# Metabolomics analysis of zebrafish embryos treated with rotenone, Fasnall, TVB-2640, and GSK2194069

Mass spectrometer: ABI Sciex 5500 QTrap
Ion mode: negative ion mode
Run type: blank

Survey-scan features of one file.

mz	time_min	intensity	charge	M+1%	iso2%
269.249	0.87	8.2e2	-	-	-
253.217	0.96	1.1e3	-	-	-
255.230	1.36	1.5e4	-	-	-
227.202	1.36	2.5e3	-	-	-
253.217	1.39	6.8e3	-	-	-
143.108	1.47	9.2e4	-	-	-
269.249	1.55	1.7e3	-	-	-
227.202	2.55	2.3e3	-	-	-
44.998	2.74	1.8e6	-	-	-
73.030	2.81	8.1e4	-	-	-
87.009	2.84	3.3e4	-	-	-
88.052	2.84	1.2e4	-	-	-
59.014	2.94	5.6e5	-	-	-
71.014	3.20	2.4e2	-	-	-
62.033	3.71	1.3e6	-	-	-
120.012	4.83	7.3e3	-	-	-
102.056	6.18	2.7e3	-	-	-
99.009	6.18	2.1e3	-	-	-
120.012	6.29	1.8e4	-	-	-
88.040	6.37	1.0e3	-	-	-
120.012	6.65	5.4e4	-	-	-
120.012	6.74	1.4e3	-	-	-
74.007	6.82	4.0e2	-	-	-
73.033	6.97	4.9e3	-	-	-
71.014	6.97	3.1e3	-	-	-
88.040	7.08	1.0e3	-	-	-
120.012	7.14	8.3e3	-	-	-
87.009	7.17	1.4e3	-	-	-
74.007	7.17	2.3e2	-	-	-
120.012	7.29	8.8e3	-	-	-
71.014	7.38	4.2e3	-	-	-
71.014	7.42	2.2e3	-	-	-
74.007	7.58	3.4e2	-	-	-
71.014	8.14	3.1e3	-	-	-
71.014	8.41	2.2e3	-	-	-
115.004	8.58	1.5e4	-	-	-
87.009	8.83	1.4e3	-	-	-
173.009	9.66	6.6e3	-	-	-
111.009	9.72	8.0e3	-	-	-
